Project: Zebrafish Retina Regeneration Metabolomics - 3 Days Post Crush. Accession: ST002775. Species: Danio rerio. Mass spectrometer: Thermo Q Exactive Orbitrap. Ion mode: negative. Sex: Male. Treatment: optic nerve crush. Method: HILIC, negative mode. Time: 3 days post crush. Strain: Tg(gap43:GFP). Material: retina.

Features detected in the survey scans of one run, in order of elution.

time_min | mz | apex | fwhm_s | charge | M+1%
5.52 | 156.944 | 3.6e5 | 7 | - | -
5.52 | 283.999 | 3.3e5 | 5 | - | -
5.52 | 319.047 | 3.3e5 | 5 | - | -
5.52 | 173.081 | 3.1e5 | 5 | - | -
5.52 | 283.008 | 3.0e5 | 4 | - | -
5.52 | 374.038 | 2.9e5 | 4 | - | -
5.52 | 74.023 | 2.6e5 | 5 | - | -
5.52 | 224.933 | 2.5e5 | 5 | - | -
5.52 | 143.034 | 2.3e5 | 4 | - | -
5.52 | 195.906 | 2.2e5 | 6 | - | -
5.52 | 161.045 | 2.1e5 | 6 | - | -
5.52 | 98.024 | 1.9e5 | 51 | - | -
5.52 | 771.065 | 1.8e5 | 4 | - | -
5.52 | 152.002 | 1.6e5 | 5 | - | -
5.52 | 646.050 | 1.5e5 | 4 | - | -
5.52 | 396.020 | 1.4e5 | 4 | - | -
5.52 | 114.948 | 1.3e5 | 7 | - | -
5.52 | 136.891 | 1.3e5 | 4 | - | -
5.52 | 217.083 | 1.3e5 | 4 | - | -
5.52 | 174.934 | 1.1e5 | 7 | - | -
5.52 | 281.997 | 1.1e5 | 5 | - | -
5.52 | 181.047 | 1.1e5 | 4 | - | -
5.52 | 205.035 | 9.2e4 | 6 | - | -
5.52 | 81.952 | 9.2e4 | 4 | - | -
5.52 | 88.003 | 8.2e4 | 7 | - | -
5.52 | 165.040 | 7.9e4 | 5 | - | -
5.54 | 297.973 | 1.1e6 | 4 | - | -
5.54 | 272.884 | 1.0e6 | 5 | - | -
5.54 | 248.072 | 7.4e5 | 6 | - | -
5.54 | 119.975 | 7.2e5 | 6 | - | -
5.54 | 308.100 | 7.0e5 | 4 | - | -
5.54 | 270.093 | 6.4e5 | 5 | - | -
5.54 | 101.060 | 5.1e5 | 12 | - | -
5.54 | 116.034 | 4.4e5 | 5 | - | -
5.54 | 124.002 | 4.0e5 | 6 | - | -
5.54 | 113.023 | 4.0e5 | 7 | - | -
5.54 | 87.044 | 3.8e5 | 4 | - | -
5.54 | 223.020 | 2.6e5 | 3 | - | -
5.54 | 136.051 | 2.3e5 | 8 | - | -
5.54 | 194.032 | 2.2e5 | 7 | - | -
5.54 | 273.884 | 1.9e5 | 4 | - | -
5.54 | 316.035 | 1.8e5 | 5 | - | -
5.54 | 306.063 | 1.8e5 | 4 | - | -
5.54 | 299.970 | 1.7e5 | 5 | - | -
5.54 | 71.013 | 1.3e5 | 7 | - | -
5.54 | 74.024 | 1.2e5 | 6 | - | -
5.54 | 147.029 | 1.0e5 | 8 | - | -
5.54 | 157.050 | 7.6e4 | 12 | - | -
5.56 | 262.990 | 1.3e6 | 3 | - | -
5.56 | 221.053 | 1.2e6 | 4 | - | -
5.56 | 117.928 | 6.5e5 | 8 | - | -
5.56 | 191.019 | 5.4e5 | 7 | - | -
5.56 | 281.052 | 4.5e5 | 6 | - | -
5.56 | 173.009 | 4.2e5 | 7 | - | -
5.56 | 223.050 | 3.9e5 | 6 | - | -
5.56 | 84.008 | 3.2e5 | 7 | - | -
5.56 | 288.014 | 2.9e5 | 4 | - | -
5.56 | 364.093 | 2.5e5 | 3 | - | -
5.56 | 203.020 | 2.2e5 | 7 | - | -
5.56 | 263.042 | 1.9e5 | 6 | - | -
5.56 | 123.901 | 1.9e5 | 4 | - | -
5.56 | 264.073 | 1.6e5 | 5 | - | -
5.56 | 242.052 | 1.6e5 | 4 | - | -
5.56 | 142.998 | 1.6e5 | 8 | - | -
5.56 | 187.008 | 1.6e5 | 12 | - | -
5.56 | 170.091 | 1.3e5 | 8 | - | -
5.56 | 135.044 | 1.1e5 | 9 | - | -
5.56 | 175.024 | 8.0e4 | 7 | - | -
5.58 | 154.062 | 3.1e5 | 7 | - | -
5.58 | 114.933 | 3.1e5 | 8 | - | -
5.58 | 236.953 | 2.2e5 | 3 | - | -
5.58 | 107.024 | 2.0e5 | 8 | - | -
5.58 | 121.040 | 1.8e5 | 16 | - | -
5.58 | 97.040 | 1.8e5 | 5 | - | -
5.58 | 203.056 | 1.7e5 | 5 | - | -
5.58 | 122.035 | 1.0e5 | 5 | - | -
5.58 | 233.103 | 9.3e4 | 8 | - | -
5.58 | 83.024 | 7.7e4 | 9 | - | -
5.58 | 158.126 | 6.9e4 | 7 | - | -
5.59 | 244.114 | 1.0e6 | 3 | - | -
5.59 | 320.998 | 3.7e5 | 6 | - | -
5.59 | 403.001 | 3.1e5 | 8 | - | -
5.59 | 239.078 | 2.9e5 | 15 | - | -
5.61 | 253.031 | 1.2e6 | 9 | 1 | 12
5.61 | 417.038 | 9.0e5 | 9 | 1 | 11
5.61 | 198.075 | 5.6e5 | 10 | - | -
5.61 | 581.044 | 3.9e5 | 7 | - | -
5.61 | 218.111 | 3.3e5 | 9 | - | -
5.61 | 317.977 | 2.2e5 | 30 | - | -
5.61 | 485.004 | 1.8e5 | 6 | - | -
5.61 | 567.008 | 1.7e5 | 6 | - | -
5.61 | 196.994 | 1.4e5 | 12 | - | -
5.61 | 398.983 | 1.3e5 | 8 | - | -
5.63 | 112.985 | 5.4e5 | 32 | - | -
5.63 | 118.969 | 2.1e5 | 6 | - | -
5.63 | 113.992 | 1.8e5 | 6 | - | -
5.63 | 125.992 | 1.5e5 | 5 | - | -
5.63 | 194.988 | 1.1e5 | 7 | - | -
5.63 | 381.010 | 1.0e5 | 15 | - | -
5.63 | 91.879 | 9.4e4 | 10 | - | -
5.65 | 127.996 | 1.2e6 | 5 | - | -
5.65 | 82.002 | 1.2e6 | 4 | - | -
5.65 | 961.050 | 9.6e5 | 4 | 1 | 24
5.65 | 619.022 | 8.0e5 | 5 | 1 | 18
5.65 | 116.971 | 5.7e5 | 6 | - | -
5.65 | 701.025 | 5.2e5 | 6 | - | -
5.65 | 155.032 | 4.8e5 | 6 | - | -
5.65 | 70.338 | 4.1e5 | 5 | - | -
5.65 | 97.026 | 3.6e5 | 4 | - | -
5.65 | 183.064 | 3.5e5 | 5 | - | -
5.65 | 76.256 | 3.0e5 | 4 | - | -
5.65 | 79.450 | 2.3e5 | 3 | - | -
5.65 | 87.715 | 2.2e5 | 6 | - | -
5.65 | 789.385 | 1.9e5 | 6 | - | -
5.65 | 276.992 | 1.9e5 | 5 | - | -
5.65 | 838.045 | 1.9e5 | 5 | - | -
5.65 | 399.981 | 1.7e5 | 8 | - | -
5.65 | 865.032 | 1.7e5 | 5 | - | -
5.65 | 96.757 | 1.6e5 | 4 | - | -
5.65 | 87.710 | 1.5e5 | 5 | - | -
5.65 | 203.032 | 1.5e5 | 6 | - | -
5.65 | 362.082 | 1.5e5 | 6 | - | -
5.65 | 140.081 | 1.5e5 | 6 | - | -
5.65 | 156.998 | 1.4e5 | 9 | - | -
5.65 | 87.709 | 1.3e5 | 5 | - | -
5.65 | 87.714 | 1.2e5 | 5 | - | -
5.65 | 87.711 | 1.1e5 | 6 | - | -
5.65 | 452.021 | 1.0e5 | 7 | - | -
5.65 | 485.025 | 8.4e4 | 7 | - | -
5.65 | 480.986 | 8.1e4 | 9 | - | -
5.66 | 783.028 | 2.6e5 | 5 | - | -
5.66 | 481.984 | 2.2e5 | 6 | - | -
5.66 | 140.008 | 2.1e5 | 5 | - | -
5.66 | 280.078 | 1.4e5 | 8 | - | -
5.66 | 169.011 | 1.2e5 | 7 | - | -
5.66 | 225.995 | 1.1e5 | 6 | - | -
5.68 | 335.035 | 1.1e6 | 9 | - | -
5.68 | 101.060 | 7.3e5 | 8 | - | -
5.68 | 499.041 | 5.0e5 | 8 | - | -
5.68 | 99.005 | 3.4e5 | 8 | - | -
5.68 | 196.059 | 2.8e5 | 10 | - | -
5.68 | 167.021 | 2.5e5 | 4 | - | -
5.68 | 663.048 | 2.2e5 | 7 | - | -
5.68 | 321.019 | 1.2e5 | 7 | - | -
5.70 | 119.016 | 9.4e5 | 9 | - | -
5.70 | 143.991 | 8.3e5 | 10 | - | -
5.70 | 179.038 | 7.7e5 | 9 | - | -
5.70 | 313.105 | 4.0e5 | 5 | - | -
5.70 | 227.059 | 2.2e5 | 4 | - | -
5.70 | 316.980 | 1.2e5 | 30 | - | -
5.70 | 238.994 | 9.8e4 | 5 | - | -
5.72 | 157.011 | 7.2e5 | 12 | - | -
5.72 | 180.087 | 4.8e5 | 4 | - | -
5.72 | 308.087 | 2.2e5 | 4 | - | -
5.72 | 147.946 | 1.6e5 | 23 | - | -
5.72 | 152.068 | 1.2e5 | 5 | - | -
5.72 | 207.051 | 8.1e4 | 5 | - | -
5.73 | 299.007 | 1.7e5 | 31 | - | -
5.73 | 338.098 | 1.1e5 | 4 | - | -
5.73 | 119.975 | 1.0e5 | 23 | - | -
5.73 | 123.008 | 8.7e4 | 226 | - | -
5.73 | 149.944 | 6.8e4 | 21 | - | -
5.73 | 123.019 | 6.5e4 | 39 | - | -
5.75 | 114.055 | 7.8e5 | 10 | - | -
5.75 | 103.039 | 3.1e5 | 14 | - | -
5.75 | 97.040 | 2.5e5 | 25 | - | -
5.75 | 156.944 | 2.3e5 | 48 | - | -
5.75 | 123.901 | 1.9e5 | 23 | - | -
5.75 | 196.023 | 1.4e5 | 7 | - | -
5.75 | 125.899 | 9.9e4 | 23 | - | -
5.75 | 418.968 | 8.3e4 | 7 | - | -
5.77 | 129.016 | 6.2e5 | 6 | - | -
5.77 | 129.055 | 4.6e5 | 7 | - | -
5.77 | 236.021 | 2.2e5 | 8 | - | -
5.77 | 148.979 | 1.6e5 | 7 | - | -
5.77 | 263.042 | 1.6e5 | 7 | - | -
5.77 | 275.109 | 1.6e5 | 7 | - | -
5.77 | 208.986 | 1.2e5 | 19 | - | -
5.77 | 174.954 | 1.1e5 | 6 | - | -
5.77 | 329.110 | 9.3e4 | 6 | - | -
5.79 | 146.982 | 5.4e5 | 7 | - | -
5.79 | 173.056 | 5.2e5 | 4 | - | -
5.79 | 173.009 | 3.6e5 | 7 | - | -
5.79 | 101.980 | 2.3e5 | 6 | - | -
5.79 | 142.998 | 1.9e5 | 7 | - | -
5.79 | 119.946 | 1.7e5 | 7 | - | -
5.79 | 228.942 | 1.5e5 | 6 | - | -
5.79 | 99.008 | 1.1e5 | 7 | - | -
5.79 | 336.965 | 1.1e5 | 19 | - | -
5.79 | 243.968 | 9.8e4 | 12 | - | -
5.79 | 187.008 | 8.5e4 | 23 | - | -
5.79 | 358.947 | 8.5e4 | 7 | - | -
5.80 | 117.017 | 8.9e5 | 5 | - | -
5.84 | 99.008 | 9.7e5 | 3 | - | -
5.84 | 199.022 | 7.5e5 | 4 | - | -
5.84 | 221.004 | 7.2e5 | 4 | - | -
5.84 | 119.023 | 7.1e5 | 4 | - | -
5.84 | 229.033 | 4.4e5 | 3 | - | -
5.84 | 139.001 | 2.5e5 | 4 | - | -
5.84 | 174.955 | 1.4e5 | 6 | - | -
5.84 | 258.032 | 1.1e5 | 4 | - | -
5.86 | 102.055 | 3.7e5 | 8 | - | -
5.86 | 290.946 | 1.3e5 | 19 | - | -
5.86 | 170.091 | 7.6e4 | 14 | - | -
5.87 | 127.000 | 1.2e6 | 14 | - | -
5.87 | 133.013 | 3.8e5 | 8 | - | -
5.87 | 101.023 | 3.5e5 | 15 | - | -
5.87 | 181.048 | 2.6e5 | 6 | - | -
5.87 | 217.119 | 1.9e5 | 6 | - | -
5.87 | 365.136 | 1.1e5 | 5 | - | -
5.87 | 195.044 | 7.4e4 | 4 | - | -
5.89 | 237.953 | 1.2e5 | 19 | - | -
5.89 | 167.034 | 9.8e4 | 14 | - | -
5.89 | 204.965 | 7.8e4 | 14 | - | -
5.89 | 171.947 | 7.6e4 | 32 | - | -
5.91 | 272.045 | 6.9e4 | 6 | - | -
5.91 | 233.979 | 6.5e4 | 20 | - | -
5.93 | 236.953 | 7.8e5 | 19 | - | -
5.93 | 254.962 | 2.7e5 | 23 | - | -
5.93 | 275.055 | 1.5e5 | 10 | - | -
5.93 | 396.932 | 1.3e5 | 19 | - | -
5.93 | 149.045 | 1.1e5 | 5 | - | -
5.93 | 302.074 | 9.5e4 | 13 | - | -
5.93 | 308.100 | 8.3e4 | 10 | - | -
5.93 | 414.888 | 8.1e4 | 18 | - | -
5.94 | 102.055 | 8.4e5 | 7 | 1 | 5
5.94 | 184.059 | 3.3e5 | 5 | - | -
5.94 | 167.001 | 3.1e5 | 17 | - | -
5.94 | 129.091 | 2.6e5 | 31 | - | -
5.94 | 322.957 | 1.5e5 | 14 | - | -
5.94 | 173.093 | 1.4e5 | 5 | - | -
5.94 | 187.109 | 1.4e5 | 12 | - | -
5.94 | 214.070 | 1.4e5 | 8 | - | -
5.94 | 201.906 | 1.1e5 | 17 | - | -
5.94 | 196.904 | 8.0e4 | 16 | - | -
5.94 | 236.005 | 7.0e4 | 14 | - | -
5.96 | 195.906 | 7.2e5 | 19 | 1 | 11
5.96 | 264.042 | 3.5e5 | 4 | - | -
5.96 | 192.911 | 2.5e5 | 19 | - | -
5.96 | 134.865 | 9.5e4 | 20 | - | -
5.96 | 305.037 | 9.4e4 | 20 | - | -
5.96 | 266.077 | 9.3e4 | 20 | - | -
5.98 | 174.955 | 1.9e5 | 7 | - | -
5.98 | 290.895 | 1.3e5 | 13 | 1 | 28
5.98 | 392.906 | 1.2e5 | 14 | - | -
5.98 | 209.934 | 1.2e5 | 14 | - | -
5.98 | 293.892 | 1.0e5 | 13 | - | -
5.98 | 315.928 | 8.2e4 | 13 | - | -
5.98 | 258.147 | 7.2e4 | 7 | - | -
6.00 | 310.903 | 1.0e6 | 13 | - | -
6.00 | 114.933 | 8.4e5 | 21 | - | -
6.00 | 340.968 | 6.3e5 | 14 | 1 | 14
6.00 | 108.012 | 5.6e5 | 4 | - | -
6.00 | 265.070 | 5.2e5 | 4 | - | -
6.00 | 292.892 | 4.5e5 | 14 | - | -
6.00 | 210.932 | 4.2e5 | 14 | - | -
6.00 | 314.928 | 2.8e5 | 15 | - | -
6.00 | 350.861 | 2.7e5 | 16 | 1 | 29
6.00 | 292.947 | 2.7e5 | 14 | - | -
6.00 | 313.932 | 2.6e5 | 14 | - | -
6.00 | 311.903 | 2.1e5 | 13 | - | -
6.00 | 165.019 | 1.9e5 | 5 | - | -
6.00 | 374.896 | 1.6e5 | 14 | 1 | 23
6.00 | 190.015 | 1.6e5 | 4 | - | -
6.00 | 434.862 | 1.3e5 | 14 | 1 | 28
6.00 | 196.902 | 1.2e5 | 17 | - | -
6.00 | 368.872 | 1.2e5 | 13 | - | -
6.00 | 263.994 | 1.1e5 | 19 | - | -
6.00 | 276.111 | 9.9e4 | 7 | - | -
6.00 | 289.897 | 9.6e4 | 16 | - | -
6.00 | 288.900 | 6.7e4 | 16 | - | -
6.01 | 272.884 | 1.3e6 | 17 | - | -
6.01 | 235.954 | 5.0e5 | 14 | - | -
6.01 | 101.023 | 3.3e5 | 7 | - | -
6.01 | 226.997 | 2.5e5 | 18 | - | -
6.01 | 132.867 | 2.2e5 | 21 | - | -
6.01 | 148.990 | 2.1e5 | 16 | - | -
6.01 | 207.051 | 1.7e5 | 7 | - | -
6.01 | 335.953 | 1.4e5 | 13 | - | -
6.01 | 228.994 | 7.7e4 | 18 | - | -
6.01 | 364.890 | 7.5e4 | 12 | - | -
6.01 | 287.912 | 6.6e4 | 13 | - | -
6.03 | 208.935 | 1.1e6 | 16 | - | -
6.03 | 426.127 | 9.1e5 | 4 | 1 | 18
6.03 | 459.046 | 9.0e5 | 4 | 1 | 13
6.03 | 232.979 | 6.0e5 | 21 | - | -
6.03 | 286.913 | 3.9e5 | 15 | - | -
6.03 | 483.134 | 3.9e5 | 4 | - | -
6.03 | 233.925 | 3.6e5 | 14 | 1 | 15
6.03 | 173.957 | 3.4e5 | 21 | - | -
6.03 | 263.990 | 3.1e5 | 19 | 1 | 21
6.03 | 370.870 | 3.0e5 | 13 | 1 | 24
6.03 | 273.884 | 2.6e5 | 16 | - | -
6.03 | 234.922 | 2.2e5 | 16 | - | -
6.03 | 288.910 | 1.7e5 | 14 | - | -
6.03 | 254.016 | 1.6e5 | 15 | - | -
6.03 | 312.900 | 1.4e5 | 13 | - | -
6.03 | 441.035 | 1.4e5 | 4 | - | -
6.03 | 271.941 | 1.4e5 | 18 | - | -
6.03 | 134.864 | 1.3e5 | 21 | - | -
6.03 | 156.998 | 1.3e5 | 26 | - | -
6.03 | 423.113 | 1.2e5 | 4 | - | -
6.03 | 274.881 | 1.1e5 | 16 | - | -
6.03 | 466.125 | 1.1e5 | 4 | - | -
6.03 | 256.962 | 8.8e4 | 18 | - | -
6.03 | 496.180 | 8.5e4 | 4 | - | -
6.03 | 310.957 | 7.1e4 | 17 | - | -
6.03 | 270.890 | 6.5e4 | 17 | - | -
6.05 | 143.107 | 1.3e6 | 34 | - | -
6.05 | 84.008 | 4.7e5 | 14 | - | -
6.05 | 264.987 | 2.3e5 | 20 | - | -
6.05 | 226.969 | 8.4e4 | 18 | - | -
6.06 | 88.039 | 1.3e6 | 4 | - | -
6.06 | 278.077 | 4.9e5 | 4 | - | -
6.06 | 308.087 | 3.1e5 | 3 | - | -
6.06 | 182.988 | 2.1e5 | 52 | - | -
6.06 | 158.118 | 1.9e5 | 4 | - | -
6.06 | 262.130 | 1.0e5 | 5 | - | -
6.08 | 415.136 | 7.0e5 | 5 | 1 | 19
6.08 | 103.003 | 2.6e5 | 15 | - | -
6.08 | 294.004 | 9.4e4 | 5 | - | -
6.10 | 349.125 | 1.0e6 | 6 | 1 | 14
6.10 | 287.995 | 4.7e5 | 7 | 1 | 10
6.10 | 129.018 | 3.6e5 | 5 | - | -
6.10 | 178.062 | 2.8e5 | 5 | - | -
6.10 | 296.999 | 2.5e5 | 4 | - | -
6.10 | 134.072 | 2.2e5 | 5 | - | -
6.10 | 259.069 | 2.1e5 | 6 | - | -
6.10 | 226.050 | 1.7e5 | 6 | - | -
6.10 | 137.035 | 1.5e5 | 7 | - | -
6.10 | 458.213 | 1.4e5 | 4 | - | -
6.10 | 132.056 | 1.3e5 | 6 | - | -
6.10 | 130.058 | 1.3e5 | 4 | - | -
6.10 | 288.052 | 1.2e5 | 6 | - | -
6.10 | 327.143 | 1.1e5 | 3 | - | -
6.10 | 135.029 | 1.0e5 | 17 | - | -
6.10 | 220.094 | 1.0e5 | 4 | - | -
6.10 | 388.101 | 1.0e5 | 5 | - | -
6.10 | 789.405 | 7.5e4 | 7 | - | -
6.12 | 196.077 | 1.4e6 | 5 | - | -
6.12 | 112.051 | 9.5e5 | 6 | 1 | 6
6.12 | 392.202 | 7.2e5 | 4 | 1 | 16
6.12 | 84.008 | 3.8e5 | 4 | - | -
6.12 | 130.064 | 3.1e5 | 4 | - | -
6.12 | 785.412 | 2.5e5 | 4 | - | -
6.12 | 196.101 | 2.3e5 | 4 | - | -
6.12 | 523.272 | 2.1e5 | 4 | - | -
6.12 | 545.254 | 1.6e5 | 4 | - | -
6.12 | 299.088 | 1.5e5 | 6 | - | -
6.12 | 676.324 | 1.3e5 | 4 | - | -
6.12 | 449.120 | 1.2e5 | 4 | - | -
6.12 | 502.177 | 9.3e4 | 5 | - | -
6.12 | 359.101 | 8.7e4 | 4 | - | -
6.12 | 228.039 | 7.1e4 | 6 | - | -
6.12 | 257.984 | 7.0e4 | 7 | - | -
6.12 | 293.115 | 6.8e4 | 4 | - | -
6.13 | 304.028 | 4.5e5 | 6 | - | -
6.13 | 436.166 | 3.1e5 | 5 | - | -
6.13 | 247.001 | 1.2e5 | 7 | - | -
6.13 | 436.158 | 1.1e5 | 6 | - | -
6.13 | 246.003 | 1.0e5 | 6 | - | -
6.13 | 166.038 | 7.7e4 | 4 | - | -
6.13 | 148.051 | 6.7e4 | 15 | - | -
6.15 | 370.039 | 1.2e6 | 4 | 1 | 7
6.15 | 129.018 | 9.6e5 | 4 | - | -
6.15 | 185.012 | 4.5e5 | 32 | - | -
6.15 | 242.076 | 3.4e5 | 5 | - | -
6.15 | 103.039 | 3.3e5 | 27 | - | -
6.15 | 281.051 | 2.9e5 | 5 | - | -
6.15 | 448.017 | 2.1e5 | 4 | - | -
6.15 | 203.020 | 1.8e5 | 51 | - | -
6.15 | 365.117 | 1.8e5 | 3 | - | -
6.15 | 308.087 | 1.8e5 | 5 | - | -
6.15 | 293.972 | 1.2e5 | 7 | - | -
6.15 | 170.091 | 8.4e4 | 18 | - | -
6.15 | 295.970 | 7.6e4 | 6 | - | -
6.15 | 188.020 | 7.2e4 | 6 | - | -
6.17 | 241.092 | 2.3e5 | 4 | - | -
6.17 | 239.078 | 2.1e5 | 4 | - | -
6.17 | 211.039 | 1.7e5 | 5 | - | -
6.17 | 182.009 | 1.4e5 | 5 | - | -
6.17 | 179.056 | 1.2e5 | 4 | - | -
6.17 | 294.069 | 1.2e5 | 7 | - | -
6.17 | 226.969 | 7.4e4 | 20 | - | -
6.19 | 170.043 | 1.1e6 | 14 | 1 | 5
6.19 | 286.061 | 6.3e5 | 5 | - | -
6.19 | 262.006 | 5.2e5 | 15 | - | -
6.19 | 340.968 | 5.0e5 | 21 | - | -
6.19 | 171.027 | 4.2e5 | 24 | - | -
6.19 | 146.965 | 4.1e5 | 16 | - | -
6.19 | 252.067 | 3.4e5 | 5 | - | -
6.19 | 167.001 | 3.0e5 | 21 | - | -
6.19 | 263.990 | 2.8e5 | 21 | - | -
6.19 | 184.028 | 2.2e5 | 14 | - | -
6.19 | 201.038 | 1.7e5 | 5 | - | -
6.19 | 199.070 | 1.1e5 | 9 | - | -
6.19 | 252.047 | 1.0e5 | 8 | - | -
6.19 | 264.003 | 7.5e4 | 16 | - | -
6.20 | 265.001 | 1.1e5 | 14 | - | -
6.20 | 363.141 | 8.6e4 | 4 | - | -
